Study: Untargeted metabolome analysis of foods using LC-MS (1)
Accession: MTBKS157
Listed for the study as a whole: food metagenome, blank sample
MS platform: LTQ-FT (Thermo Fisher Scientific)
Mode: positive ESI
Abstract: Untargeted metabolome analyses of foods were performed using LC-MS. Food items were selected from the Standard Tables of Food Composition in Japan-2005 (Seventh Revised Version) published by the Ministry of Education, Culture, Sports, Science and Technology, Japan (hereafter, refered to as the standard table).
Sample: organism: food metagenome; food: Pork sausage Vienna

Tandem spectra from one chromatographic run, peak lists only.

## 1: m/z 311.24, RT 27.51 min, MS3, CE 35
98.038 / 4
116.012 / 8
125.822 / 3
127.057 / 3
195.010 / 24
196.014 / 69
213.140 / 58
214.185 / 100

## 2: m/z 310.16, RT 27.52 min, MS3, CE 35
97.996 / 2
116.074 / 2
126.019 / 15
194.979 / 59
213.109 / 100

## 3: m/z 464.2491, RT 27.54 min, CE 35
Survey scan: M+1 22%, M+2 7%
213.189 / 3
310.221 / 100
349.313 / 7

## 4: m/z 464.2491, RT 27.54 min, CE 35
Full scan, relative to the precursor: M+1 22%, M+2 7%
252.148 / 2
310.120 / 48
311.241 / 100
349.160 / 3
350.230 / 8
351.359 / 5
408.262 / 4
419.292 / 2
439.195 / 4
447.031 / 4
447.773 / 3
453.259 / 5
455.526 / 6
456.264 / 3

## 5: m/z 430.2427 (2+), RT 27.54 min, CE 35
140.822 / 2
168.883 / 11
260.203 / 4
269.482 / 4
310.133 / 5
313.502 / 4
317.245 / 6
323.160 / 4
335.433 / 4
346.396 / 64
370.003 / 5
372.719 / 3
375.581 / 4
377.333 / 3
394.789 / 38
395.522 / 4
403.585 / 3
404.408 / 11
407.760 / 3
420.923 / 9
466.293 / 2
486.956 / 7
501.886 / 4
550.380 / 12
597.487 / 9
674.280 / 3
691.470 / 100
692.565 / 44

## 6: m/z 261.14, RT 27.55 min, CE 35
243.058 / 100

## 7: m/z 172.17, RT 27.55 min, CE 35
87.085 / 8
99.044 / 3
113.052 / 5
125.995 / 34
128.993 / 5
130.856 / 100
135.843 / 7
141.999 / 4
144.057 / 27
153.941 / 96

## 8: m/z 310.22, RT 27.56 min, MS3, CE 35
115.980 / 7
125.867 / 14
166.966 / 4
195.044 / 46
213.088 / 100

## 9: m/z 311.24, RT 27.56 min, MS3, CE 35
116.144 / 2
116.901 / 5
125.712 / 5
168.093 / 3
195.122 / 22
196.053 / 39
213.324 / 40
214.205 / 100

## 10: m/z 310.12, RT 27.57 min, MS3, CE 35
116.004 / 3
126.008 / 43
194.918 / 100
213.094 / 89
238.165 / 6

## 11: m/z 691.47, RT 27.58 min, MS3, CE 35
214.352 / 2
227.156 / 2
243.314 / 6
279.516 / 9
285.354 / 7
310.431 / 6
340.413 / 3
341.159 / 3
354.380 / 10
365.306 / 6
382.401 / 100
383.215 / 5
479.288 / 6
497.453 / 5
531.603 / 4
594.393 / 19
595.287 / 4
656.380 / 8
674.318 / 48

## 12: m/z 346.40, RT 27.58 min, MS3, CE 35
226.124 / 6
240.106 / 13
275.328 / 32
288.720 / 100
289.353 / 18
310.255 / 37

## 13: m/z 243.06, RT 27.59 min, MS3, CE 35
131.969 / 13
197.072 / 100
198.095 / 3
215.000 / 2
225.038 / 68

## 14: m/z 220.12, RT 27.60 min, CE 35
89.865 / 18
115.836 / 3
132.080 / 2
133.062 / 3
166.072 / 3
174.065 / 14
176.113 / 20
184.017 / 26
202.094 / 100

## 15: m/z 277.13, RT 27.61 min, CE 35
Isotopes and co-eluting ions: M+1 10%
109.981 / 8
137.961 / 3
156.034 / 8
192.029 / 6
210.162 / 4
215.149 / 6
231.058 / 80
235.116 / 13
259.042 / 100
264.988 / 2
270.828 / 2

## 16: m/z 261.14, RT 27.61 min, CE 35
243.107 / 100

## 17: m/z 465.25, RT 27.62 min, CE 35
194.958 / 2
195.805 / 2
252.296 / 4
310.203 / 56
311.164 / 100
349.175 / 5
350.417 / 9
408.374 / 4
436.732 / 4
442.326 / 2
446.939 / 5
455.953 / 6
456.872 / 8

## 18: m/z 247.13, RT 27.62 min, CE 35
103.961 / 3
115.977 / 5
132.008 / 3
183.080 / 7
201.155 / 33
210.930 / 21
211.996 / 10
229.017 / 100
230.121 / 12

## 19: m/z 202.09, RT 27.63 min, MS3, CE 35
97.774 / 2
99.948 / 3
115.901 / 8
124.030 / 2
141.853 / 8
156.158 / 3
160.146 / 2
166.028 / 7
172.855 / 3
174.094 / 16
184.052 / 100

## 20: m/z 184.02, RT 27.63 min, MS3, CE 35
85.103 / 12
123.955 / 10
141.927 / 100
155.961 / 26
166.272 / 39

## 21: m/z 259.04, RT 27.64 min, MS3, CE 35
137.903 / 5
192.092 / 15
215.077 / 43
231.194 / 100
241.310 / 2

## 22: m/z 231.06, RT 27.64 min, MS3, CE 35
160.072 / 52
171.852 / 2
213.059 / 100
214.135 / 90

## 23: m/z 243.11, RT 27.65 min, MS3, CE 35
132.136 / 3
197.051 / 100
198.253 / 4
225.053 / 64

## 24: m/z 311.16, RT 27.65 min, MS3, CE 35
97.842 / 6
116.122 / 4
126.762 / 9
167.158 / 12
167.878 / 10
194.496 / 9
195.307 / 52
196.100 / 39
213.136 / 35
214.200 / 100
229.628 / 5
302.841 / 12

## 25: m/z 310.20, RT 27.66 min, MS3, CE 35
76.404 / 5
115.995 / 46
121.918 / 10
125.926 / 18
195.050 / 46
213.092 / 100
238.115 / 3

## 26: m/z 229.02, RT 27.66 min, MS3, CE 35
88.112 / 19
141.984 / 14
181.133 / 22
187.155 / 40
200.803 / 94
201.409 / 93
210.794 / 100
211.990 / 80

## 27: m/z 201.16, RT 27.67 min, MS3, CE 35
86.003 / 18
132.981 / 4
138.048 / 18
141.059 / 42
145.365 / 3
156.064 / 11
166.074 / 4
183.031 / 100
184.015 / 22

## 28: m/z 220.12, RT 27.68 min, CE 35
89.937 / 13
115.877 / 3
174.167 / 7
176.038 / 16
184.011 / 26
202.046 / 100

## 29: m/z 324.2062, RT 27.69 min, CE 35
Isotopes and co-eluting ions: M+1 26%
212.116 / 2
268.233 / 100

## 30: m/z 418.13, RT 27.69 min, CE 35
162.108 / 30
179.007 / 20
191.223 / 2
243.154 / 4
271.191 / 14
289.088 / 100
308.171 / 42
318.340 / 3
343.266 / 34
376.449 / 3
389.179 / 3
400.188 / 4
408.711 / 16
